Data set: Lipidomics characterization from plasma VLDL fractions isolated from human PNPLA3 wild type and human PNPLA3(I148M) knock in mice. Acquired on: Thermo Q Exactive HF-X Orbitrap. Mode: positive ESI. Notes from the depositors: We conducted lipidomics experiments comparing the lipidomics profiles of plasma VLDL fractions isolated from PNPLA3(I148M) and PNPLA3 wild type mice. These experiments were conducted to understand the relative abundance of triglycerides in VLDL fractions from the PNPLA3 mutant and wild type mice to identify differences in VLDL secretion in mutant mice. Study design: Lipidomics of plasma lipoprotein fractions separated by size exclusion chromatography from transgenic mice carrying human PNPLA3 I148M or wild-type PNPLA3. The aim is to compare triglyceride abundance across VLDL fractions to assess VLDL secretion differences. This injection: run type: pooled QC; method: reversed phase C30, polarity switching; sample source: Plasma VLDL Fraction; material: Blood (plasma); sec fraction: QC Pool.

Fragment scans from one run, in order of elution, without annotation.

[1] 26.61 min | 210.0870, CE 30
m/e          Abund
124.9154     0.13
146.0295     0.30
168.0764     1.00

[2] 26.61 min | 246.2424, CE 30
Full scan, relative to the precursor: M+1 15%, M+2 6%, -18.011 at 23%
m/e          Abund
84.9601      0.06
211.8847     0.10
211.8973     0.29
246.2422     1.00

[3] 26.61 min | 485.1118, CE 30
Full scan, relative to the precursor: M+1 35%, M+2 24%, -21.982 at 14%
m/e          Abund
54.0005      0.73
160.2016     0.76
303.9691     1.00
461.0569     0.87

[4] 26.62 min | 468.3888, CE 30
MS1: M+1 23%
m/e          Abund
89.0600      0.34
178.0483     0.22
214.0627     0.40
214.0754     1.00
265.7789     0.23
291.0767     0.23
312.8587     0.24
344.8315     0.24
411.7485     0.29
418.3885     0.25

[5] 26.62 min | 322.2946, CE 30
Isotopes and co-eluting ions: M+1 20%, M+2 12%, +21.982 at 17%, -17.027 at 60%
m/e          Abund
89.0600      0.18
91.8706      0.12
113.1152     0.14
211.9873     1.00

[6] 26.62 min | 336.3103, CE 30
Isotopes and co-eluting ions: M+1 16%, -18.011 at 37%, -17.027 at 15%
m/e          Abund
67.0394      0.88
72.8754      0.85
76.0608      0.82
124.9461     0.80
126.0739     0.81
136.9711     0.96
145.9552     0.94
280.8381     0.96
303.1468     1.00

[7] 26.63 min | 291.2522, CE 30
m/e          Abund
75.9300      0.59
88.8943      0.70
89.0600      1.00
92.0860      0.70
142.1439     0.72
159.8518     0.69
174.0380     0.79

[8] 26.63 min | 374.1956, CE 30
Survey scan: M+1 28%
m/e          Abund
53.9374      0.20
83.0358      0.22
213.8977     0.51
213.9104     1.00
308.8387     0.27

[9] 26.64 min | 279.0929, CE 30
m/e          Abund
79.0890      0.25
96.0903      0.28
128.0095     0.25
170.0566     0.35
279.0928     1.00

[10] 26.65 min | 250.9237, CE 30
m/e          Abund
52.9822      0.11
59.0135      0.11
59.0498      0.14
204.8917     0.40
211.2699     1.00
227.9074     0.26
247.2592     0.14

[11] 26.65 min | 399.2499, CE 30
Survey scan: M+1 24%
m/e          Abund
51.6955      0.13
52.4712      0.13
70.8158      0.13
70.8192      0.12
95.8618      0.13
97.1639      0.13
108.5988     0.11
121.3725     0.12
161.7413     0.14
203.9887     0.14
206.3743     0.12
212.4563     1.00
233.5215     0.12
302.5515     0.24

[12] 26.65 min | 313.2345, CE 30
m/e          Abund
91.0543      0.17
96.0464      0.16
211.2224     0.73
211.2352     1.00
224.1594     0.16
313.2337     0.46

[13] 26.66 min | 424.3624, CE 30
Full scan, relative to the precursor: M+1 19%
m/e          Abund
89.0599      0.13
131.0364     0.09
162.1647     0.11
165.0572     0.11
178.0021     0.10
211.8050     1.00
258.8249     0.11
264.7632     0.11
337.1749     0.10

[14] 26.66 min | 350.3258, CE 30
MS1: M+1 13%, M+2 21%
m/e          Abund
52.0586      0.81
211.1462     0.77
267.0068     0.76
281.9386     0.84
345.8985     1.00

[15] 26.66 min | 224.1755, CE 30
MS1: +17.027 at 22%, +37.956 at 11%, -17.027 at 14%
m/e          Abund
60.0841      0.17
63.0303      0.15
140.0525     0.18
164.8794     0.15
196.7735     0.15
224.1749     1.00

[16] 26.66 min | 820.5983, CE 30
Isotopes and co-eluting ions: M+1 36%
m/e          Abund
66.5486      0.17
77.0991      0.16
89.0600      0.62
95.0017      0.18
131.3455     0.21
142.4525     0.18
214.2911     1.00
302.5554     0.44

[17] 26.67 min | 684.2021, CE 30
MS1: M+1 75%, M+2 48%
m/e          Abund
70.8148      0.08
73.0471      0.11
73.3526      0.07
76.3157      0.07
120.1469     0.07
210.3992     0.23
210.4114     1.00
226.3359     0.10
302.5656     0.18
359.0259     0.13

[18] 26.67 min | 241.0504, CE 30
m/e          Abund
62.0135      0.24
98.0990      0.25
154.0923     0.22
177.0082     0.91
177.9911     0.27
181.1109     0.25
181.1609     0.24
241.0506     1.00

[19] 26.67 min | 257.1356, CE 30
m/e          Abund
51.0171      0.47
56.9545      0.47
123.9649     0.71
130.9511     0.51
168.0116     0.47
251.3021     0.49
257.1354     1.00

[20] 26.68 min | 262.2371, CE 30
m/e          Abund
90.9770      0.38
133.9940     0.24
147.0589     0.26
176.0660     0.24
183.2121     0.26
214.1194     0.76
214.1320     0.73
262.2369     1.00

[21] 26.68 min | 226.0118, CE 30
m/e          Abund
51.0707      0.42
89.0600      0.52
112.0046     0.43
133.0862     0.51
143.9961     1.00
162.0070     0.75
195.1223     0.59

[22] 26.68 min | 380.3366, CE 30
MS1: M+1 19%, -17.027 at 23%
m/e          Abund
57.0744      0.85
143.8930     0.87
161.9191     0.84
260.2594     1.00
287.8475     0.93
312.2361     0.96

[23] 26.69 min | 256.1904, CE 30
m/e          Abund
89.0601      0.75
98.0004      0.28
104.0156     0.30
123.1169     0.39
133.0856     0.57
174.0696     0.67
213.1476     0.99
213.1597     1.00
231.1200     0.37
256.1905     0.50

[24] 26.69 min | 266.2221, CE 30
m/e          Abund
50.9077      0.32
221.1252     0.60
266.2217     1.00

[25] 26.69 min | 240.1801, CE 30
m/e          Abund
65.8824      0.65
89.0602      1.00
206.7599     0.85
219.0729     0.65
234.0517     0.73

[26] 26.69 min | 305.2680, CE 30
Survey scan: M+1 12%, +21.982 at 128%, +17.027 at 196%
m/e          Abund
58.9874      0.08
89.0602      0.14
100.9009     0.07
113.9078     0.07
210.2145     1.00
210.2265     0.16

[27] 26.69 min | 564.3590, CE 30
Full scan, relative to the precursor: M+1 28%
m/e          Abund
286.2123     0.82
407.7122     1.00
411.8013     0.93
462.2294     0.89

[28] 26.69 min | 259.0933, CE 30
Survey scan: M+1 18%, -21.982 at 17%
m/e          Abund
63.9810      0.79
157.0223     0.87
173.1091     0.87
181.9926     0.84
196.8979     0.74
227.8642     0.90
248.1901     1.00

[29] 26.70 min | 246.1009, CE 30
m/e          Abund
61.9490      0.16
66.9799      0.13
198.8241     0.12
212.7663     1.00
220.2053     0.12
228.2316     0.13
231.1662     0.13

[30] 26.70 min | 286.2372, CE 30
m/e          Abund
72.0426      0.90
77.9708      0.98
90.9508      0.89
99.0041      0.97
234.9146     1.00

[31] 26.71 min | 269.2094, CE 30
m/e          Abund
80.0608      0.45
106.0666     0.39
163.9954     0.45
184.0988     0.72
185.1075     0.54
187.9014     1.00
197.8748     0.47
249.2622     0.48
261.3203     0.40

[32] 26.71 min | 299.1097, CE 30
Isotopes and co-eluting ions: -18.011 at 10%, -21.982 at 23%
m/e          Abund
79.0000      0.20
81.0726      0.21
87.8998      0.21
170.8580     0.21
189.7881     0.22
194.8523     0.21
214.2433     1.00
259.2333     0.23

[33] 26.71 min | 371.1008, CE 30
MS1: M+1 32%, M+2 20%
m/e          Abund
73.0473      1.00
87.9181      0.44
89.0598      0.54
91.0576      0.67
97.9761      0.37
99.9021      0.40
162.1227     0.41
169.1703     0.39
192.8108     0.43
263.1241     0.40
285.0097     0.95

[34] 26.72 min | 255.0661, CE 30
m/e          Abund
55.9645      0.27
76.0370      0.34
121.9663     0.29
123.9638     0.60
127.9852     0.26
128.8646     0.41
177.0083     0.51
187.9012     0.70
214.8777     1.00
214.8950     0.25
231.8912     0.45
255.0665     0.37

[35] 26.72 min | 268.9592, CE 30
m/e          Abund
119.0132     0.38
187.9016     0.62
214.1157     0.61
214.1282     1.00

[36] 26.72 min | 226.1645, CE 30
m/e          Abund
117.9795     0.19
143.9970     0.48
161.9698     0.38
162.0074     0.33
195.1227     0.38
214.1013     1.00

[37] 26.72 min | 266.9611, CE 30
m/e          Abund
104.9498     0.63
136.0228     0.67
166.0410     0.78
183.0917     0.94
185.9028     1.00
188.9308     0.56
241.9392     0.68

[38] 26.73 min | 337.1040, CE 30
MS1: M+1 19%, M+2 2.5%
m/e          Abund
71.0597      0.08
85.8788      0.08
127.8310     0.07
159.9962     0.07
213.7741     0.56
218.8975     0.09
306.8965     0.09
337.1035     1.00

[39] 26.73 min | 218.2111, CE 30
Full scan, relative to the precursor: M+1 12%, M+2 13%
m/e          Abund
127.0772     0.11
212.8156     0.73
213.7730     0.10
218.2112     1.00

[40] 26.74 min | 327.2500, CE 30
m/e          Abund
88.1028      0.20
89.0599      0.25
108.1495     0.20
145.8625     0.19
196.7748     0.25
223.2165     0.20
276.1666     0.19
296.9251     0.18
327.2499     1.00

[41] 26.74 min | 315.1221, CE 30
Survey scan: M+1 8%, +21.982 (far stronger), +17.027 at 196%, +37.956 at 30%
m/e          Abund
51.0179      0.15
66.9168      0.18
71.1022      0.16
75.9274      0.21
126.9665     0.18
143.0720     0.16
149.0595     1.00
209.0760     0.16
212.0460     0.74
212.0587     0.63
249.0628     0.18
259.8668     0.16
268.1958     0.15
306.2071     0.18

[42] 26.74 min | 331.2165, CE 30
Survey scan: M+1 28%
m/e          Abund
57.0869      0.08
58.9646      0.09
141.9322     0.10
183.7755     0.09
211.0845     1.00
331.2163     0.64

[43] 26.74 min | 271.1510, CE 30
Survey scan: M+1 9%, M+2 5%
m/e          Abund
75.9874      0.14
123.8616     0.15
156.1692     0.15
164.1859     0.16
199.0426     0.14
271.1508     1.00

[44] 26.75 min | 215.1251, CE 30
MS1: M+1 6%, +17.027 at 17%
m/e          Abund
63.0585      0.08
99.0417      0.13
115.0261     0.09
146.9830     0.11
147.1810     0.11
161.8956     0.10
211.0321     0.84
211.0448     0.35
215.1251     1.00

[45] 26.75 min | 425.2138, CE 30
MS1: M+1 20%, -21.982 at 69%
m/e          Abund
55.0724      0.75
73.0265      0.65
160.9918     0.73
278.0345     0.79
370.2385     1.00

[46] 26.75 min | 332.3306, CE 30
m/e          Abund
66.9966      0.10
123.1108     0.09
149.0594     1.00
212.9850     0.34
212.9977     0.37
213.8175     0.11
332.3304     0.34

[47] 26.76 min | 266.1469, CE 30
m/e          Abund
209.8635     0.39
210.8415     0.37
214.1292     0.43
221.1260     1.00
226.0666     0.33
266.1478     0.54

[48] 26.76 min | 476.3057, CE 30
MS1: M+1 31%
m/e          Abund
161.9156     0.06
180.8789     0.06
210.2378     1.00
385.7368     0.06
470.7212     0.06

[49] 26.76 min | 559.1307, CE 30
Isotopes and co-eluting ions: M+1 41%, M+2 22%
m/e          Abund
61.9936      1.00
70.9335      0.77
89.9804      0.75
225.2823     0.78

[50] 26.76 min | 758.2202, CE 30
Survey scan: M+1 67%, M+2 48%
m/e          Abund
168.8762     0.77
188.2105     0.76
230.8464     0.78
440.5110     0.81
442.6742     0.81
463.6941     1.00
614.0184     0.93

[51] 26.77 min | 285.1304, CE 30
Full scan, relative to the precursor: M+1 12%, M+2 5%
m/e          Abund
53.0579      0.47
64.9549      0.46
73.8843      0.50
130.1048     0.44
138.8267     0.41
145.1017     0.47
188.8828     0.54
243.0840     0.65
285.1300     1.00

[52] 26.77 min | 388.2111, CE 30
m/e          Abund
89.0601      1.00
109.0274     0.46
112.9892     0.44
152.1389     0.49
161.8240     0.41
161.9208     0.51
227.8992     0.45
285.8281     0.45

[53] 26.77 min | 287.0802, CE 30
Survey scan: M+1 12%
m/e          Abund
53.2583      0.17
59.4869      0.16
73.8080      0.16
78.3334      0.17
88.5734      0.23
116.2894     0.18
126.4903     0.20
136.1948     0.18
136.3431     0.18
166.8333     0.18
177.0675     1.00
214.2836     0.39
214.2965     0.64
284.1896     0.19

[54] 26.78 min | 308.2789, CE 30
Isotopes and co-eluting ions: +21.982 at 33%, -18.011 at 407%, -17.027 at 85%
m/e          Abund
89.0600      0.18
152.1066     0.16
183.0929     0.14
213.1340     1.00
214.1477     0.14
299.8808     0.15

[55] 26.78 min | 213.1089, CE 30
m/e          Abund
61.9389      0.29
88.0760      0.37
107.0317     0.28
108.9412     0.29
157.8538     0.36
172.0294     0.36
213.1110     1.00

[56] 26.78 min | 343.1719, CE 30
m/e          Abund
72.9305      0.20
105.0337     0.58
109.1504     0.18
144.1649     0.21
153.9591     0.22
163.0750     1.00
211.8432     0.25
211.8521     0.95
211.8651     0.71
240.2315     0.26
247.0613     0.18

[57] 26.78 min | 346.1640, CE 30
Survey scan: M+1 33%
m/e          Abund
57.4988      0.22
59.6477      0.19
60.2349      0.22
62.4164      0.20
157.0793     0.22
167.4937     0.21
204.2891     0.20
214.2955     1.00
246.0220     0.22
270.2389     0.27
270.6029     0.22
273.6269     0.21

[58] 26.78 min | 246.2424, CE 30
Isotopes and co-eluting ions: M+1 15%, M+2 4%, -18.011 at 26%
m/e          Abund
104.1221     0.04
128.1077     0.04
190.0348     0.05
210.8224     0.50
235.1066     0.04
246.2422     1.00

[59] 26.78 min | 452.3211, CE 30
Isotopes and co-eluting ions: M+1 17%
m/e          Abund
114.1476     0.15
122.0941     0.16
129.0659     0.15
181.1562     0.17
212.2322     0.32
212.2447     1.00
263.0798     0.15
271.8010     0.15
306.2119     0.20
329.0962     0.16
393.1757     0.15
428.9604     0.17

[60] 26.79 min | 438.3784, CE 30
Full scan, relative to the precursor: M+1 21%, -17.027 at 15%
m/e          Abund
147.1950     0.82
275.2637     0.96
360.8995     1.00
380.6643     0.92

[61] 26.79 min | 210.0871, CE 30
m/e          Abund
120.1342     0.17
146.0297     0.37
168.0766     1.00
198.1273     0.17

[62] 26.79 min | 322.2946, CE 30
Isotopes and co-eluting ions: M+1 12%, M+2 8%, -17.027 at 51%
m/e          Abund
61.9971      0.11
62.9737      0.10
74.0335      0.11
89.0601      0.27
101.0655     0.11
197.2295     0.13
211.8860     0.15
211.8974     1.00

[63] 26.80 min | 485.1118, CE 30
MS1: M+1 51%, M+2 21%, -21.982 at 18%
m/e          Abund
54.9348      0.89
56.9792      0.93
112.0376     0.88
112.8865     1.00
262.2910     0.90
302.7449     0.92

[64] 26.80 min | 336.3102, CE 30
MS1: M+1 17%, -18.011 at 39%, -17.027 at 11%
m/e          Abund
161.9049     0.83
185.1961     0.83
195.1166     0.85
296.3421     1.00
303.9185     0.94

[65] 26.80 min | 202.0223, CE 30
m/e          Abund
60.8343      0.15
69.3261      0.16
73.5335      0.14
77.1788      0.17
78.3697      0.16
78.5437      0.14
85.3291      0.16
127.5900     0.16
135.7864     0.16
179.0059     1.00
180.6136     0.15
202.0216     0.34

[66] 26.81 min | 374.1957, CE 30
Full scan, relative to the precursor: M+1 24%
m/e          Abund
74.8743      0.86
88.8658      1.00
137.9337     0.87
283.7069     0.88

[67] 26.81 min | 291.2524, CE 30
m/e          Abund
89.0600      0.14
210.2544     1.00
210.2670     0.29

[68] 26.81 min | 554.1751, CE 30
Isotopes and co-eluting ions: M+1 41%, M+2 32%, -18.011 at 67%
m/e          Abund
67.9002      0.68
88.0752      0.96
118.0564     0.81
186.8241     0.77
221.2328     0.92
328.6753     1.00
509.6845     0.98
538.8737     0.76

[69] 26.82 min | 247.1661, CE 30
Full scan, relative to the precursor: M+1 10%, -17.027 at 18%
m/e          Abund
54.9647      0.07
57.9302      0.07
104.0116     0.06
124.0869     1.00
213.2626     0.47
215.1472     0.07

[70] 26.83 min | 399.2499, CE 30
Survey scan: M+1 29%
m/e          Abund
102.8512     0.84
119.0877     0.83
123.8386     0.85
156.0961     0.81
253.7750     0.88
263.7325     0.89
284.1393     0.90
336.3320     1.00

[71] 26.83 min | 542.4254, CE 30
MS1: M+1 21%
m/e          Abund
64.0818      0.90
145.1606     0.81
308.7261     0.99
535.4249     1.00

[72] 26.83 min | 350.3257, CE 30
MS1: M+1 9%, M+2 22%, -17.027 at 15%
m/e          Abund
133.8355     0.10
211.2324     1.00
260.3026     0.09
336.9107     0.10

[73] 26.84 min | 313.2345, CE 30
m/e          Abund
50.0042      0.27
56.0213      0.23
64.0823      0.26
70.0033      0.22
80.9133      0.23
91.0546      0.47
193.1610     0.24
259.2054     0.27
269.8309     0.27
271.7003     0.25
293.7457     0.24
313.2342     1.00

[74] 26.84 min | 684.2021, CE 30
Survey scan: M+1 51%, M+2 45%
m/e          Abund
91.0578      0.24
212.8241     1.00
252.2120     0.15
310.7875     0.17
325.7842     0.18
328.1182     0.20
355.0676     0.23
355.1196     0.18
359.0280     0.18
466.5281     0.15
537.5536     0.17
587.3101     0.17
662.9610     0.18
670.5628     0.22

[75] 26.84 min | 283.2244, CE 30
m/e          Abund
54.6975      0.19
70.9823      0.16
73.8700      0.15
89.0600      0.59
121.3685     0.20
214.2822     0.19
214.2916     1.00
244.7309     0.21

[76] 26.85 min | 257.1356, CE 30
m/e          Abund
75.8784      0.90
99.9319      1.00
228.0210     0.74
257.1350     0.96

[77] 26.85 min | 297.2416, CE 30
m/e          Abund
56.9182      0.62
70.9120      0.63
100.0759     1.00
164.1001     0.63
250.7146     0.79
294.9791     0.71

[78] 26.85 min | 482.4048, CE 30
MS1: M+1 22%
m/e          Abund
79.9626      0.81
133.0855     0.83
163.1473     0.83
207.7832     0.97
218.1360     0.80
266.8154     1.00
278.6955     0.97

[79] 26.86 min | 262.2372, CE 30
m/e          Abund
90.9771      0.61
114.0560     0.20
133.1530     0.18
167.0248     0.22
214.2167     0.26
262.2372     1.00

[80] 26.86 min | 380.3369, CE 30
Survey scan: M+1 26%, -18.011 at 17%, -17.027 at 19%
m/e          Abund
89.0599      0.16
124.0966     0.12
153.8596     0.09
188.9865     0.09
210.9681     0.16
210.9802     1.00
328.2175     0.10

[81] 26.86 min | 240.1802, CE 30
m/e          Abund
108.9960     0.88
134.0017     0.86
138.8677     0.94
189.2137     0.99
209.7577     1.00

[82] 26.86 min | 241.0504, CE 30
m/e          Abund
64.0277      0.45
158.9421     0.50
161.8805     0.52
177.0080     1.00
228.0827     0.56
241.0501     0.93

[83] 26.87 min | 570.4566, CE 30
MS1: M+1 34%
m/e          Abund
78.4977      0.24
88.4950      0.26
89.0602      0.33
113.5081     0.26
179.5782     0.31
214.2877     0.60
214.3000     1.00
218.4060     0.26
301.2286     0.31
302.5630     0.34

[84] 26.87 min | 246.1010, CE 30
m/e          Abund
70.8117      0.08
111.1077     0.08
116.6863     0.09
132.9073     0.08
151.2086     0.08
156.4030     0.08
162.4900     0.08
163.4982     0.07
210.3781     1.00
210.3907     0.15

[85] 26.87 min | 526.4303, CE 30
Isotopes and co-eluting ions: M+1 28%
m/e          Abund
71.9803      0.63
89.0600      1.00
89.0939      0.66
122.0800     0.81
136.9250     0.75
257.8783     0.73
427.3868     0.89
433.8486     0.66
441.1822     0.71
448.2205     0.63

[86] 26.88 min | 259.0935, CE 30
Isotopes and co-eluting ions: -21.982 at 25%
m/e          Abund
58.9271      0.13
73.0473      0.14
74.0834      0.14
125.1131     0.17
145.0019     0.17
212.7646     1.00
212.7772     0.32
243.9507     0.14

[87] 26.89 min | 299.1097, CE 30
m/e          Abund
111.0921     0.88
145.0932     0.94
219.9916     1.00
265.0226     0.89

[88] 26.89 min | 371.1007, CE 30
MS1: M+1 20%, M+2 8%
m/e          Abund
73.0473      1.00
89.0599      0.47
91.0576      0.63
93.0546      0.42
191.0079     0.40
250.2332     0.40
272.3116     0.43
285.0079     0.72

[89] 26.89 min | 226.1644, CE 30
m/e          Abund
67.9839      0.23
68.0955      0.21
89.0599      0.38
114.9560     0.22
140.0378     0.20
143.9588     0.26
143.9966     0.46
161.9690     0.36
180.1735     0.33
180.2070     0.21
181.1698     0.25
213.8032     0.23
214.1491     1.00
221.2703     0.22

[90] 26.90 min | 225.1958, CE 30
m/e          Abund
66.0383      0.24
67.0145      0.21
69.8928      0.22
84.9601      0.24
98.9848      0.22
99.9091      0.21
142.8613     0.27
161.9134     0.22
178.8824     0.49
201.8982     1.00
205.0293     0.23
225.1958     0.99

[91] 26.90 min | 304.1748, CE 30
m/e          Abund
62.9042      0.15
70.0665      0.12
76.0797      0.14
113.0603     0.16
154.9594     0.14
161.9160     0.13
211.1174     1.00
211.1304     0.51
